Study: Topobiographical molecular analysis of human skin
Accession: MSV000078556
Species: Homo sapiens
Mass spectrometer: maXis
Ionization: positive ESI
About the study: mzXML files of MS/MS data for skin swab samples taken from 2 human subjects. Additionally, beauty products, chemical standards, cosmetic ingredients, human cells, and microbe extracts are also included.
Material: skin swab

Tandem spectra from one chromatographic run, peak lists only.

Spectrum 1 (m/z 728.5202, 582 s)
115.110 3
173.153 5
175.132 2
185.136 3
231.192 3
272.199 3
337.108 2
371.236 2
429.279 2
445.318 3
724.496 2
724.558 3
725.030 51
725.531 100
726.031 38
726.533 11
728.510 19

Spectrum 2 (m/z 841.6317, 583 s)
101.100 7
108.090 9
115.113 16
117.091 21
159.139 7
173.120 7
173.153 31
174.161 7
175.132 10
185.133 7
214.154 6
231.195 10
232.200 7
233.176 19
241.192 6
251.193 6
291.213 8
615.604 6
677.809 7
783.518 7
791.989 6
836.266 9
837.621 7
838.635 100
839.140 86
839.641 62
839.788 7
839.909 10

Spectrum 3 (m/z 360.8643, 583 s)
105.036 26
107.967 4
163.075 100
164.075 12
192.942 16
195.122 4
221.123 5
226.956 7
255.001 5
282.246 6
295.006 5
317.053 6
343.153 11
344.174 5
359.116 5

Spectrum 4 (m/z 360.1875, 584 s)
105.034 16
107.969 11
125.976 3
129.053 3
136.029 3
149.055 3
158.962 4
163.075 100
164.077 8
164.100 3
165.078 3
174.064 3
191.069 3
192.941 3
192.964 4
205.906 4
258.068 4
343.161 3

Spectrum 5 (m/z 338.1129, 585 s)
107.970 22
153.084 10
184.894 8
252.881 8
319.277 9
323.204 9
338.108 100

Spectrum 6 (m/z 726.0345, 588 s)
115.076 3
115.112 10
117.091 5
118.092 3
173.154 24
174.160 7
175.133 4
214.154 4
231.196 7
233.172 4
269.718 4
289.242 3
290.225 3
291.201 3
298.742 3
359.286 3
369.251 6
561.399 3
679.463 3
714.028 9
714.541 5
715.035 5
716.505 5
722.555 82
723.055 100
723.557 62
724.056 24
726.034 57

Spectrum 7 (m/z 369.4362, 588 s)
107.970 36
243.943 68
282.952 32
284.810 27
324.322 100
325.332 49
367.149 37

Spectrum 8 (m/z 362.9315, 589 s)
105.035 41
107.042 20
107.964 22
158.961 29
162.909 21
163.075 81
164.081 31
192.944 25
226.950 100
243.097 37
256.954 24
283.082 20
295.943 21
339.825 21
345.322 21
361.323 20

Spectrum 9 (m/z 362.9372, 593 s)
141.115 23
158.963 15
163.078 100
164.076 23
226.948 18
250.890 26
321.109 32
361.270 24

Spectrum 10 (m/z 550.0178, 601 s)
115.960 15
133.970 6
172.932 7
263.813 6
323.747 6
412.946 7
429.978 6
481.207 7
481.744 7
485.232 7
507.408 7
508.981 17
509.485 11
509.982 7
517.991 7
525.996 7
526.490 6
526.992 100
527.496 26
527.990 7
528.495 10
529.009 8
529.493 8
531.733 7
537.494 7
538.502 41
539.009 26
539.501 15
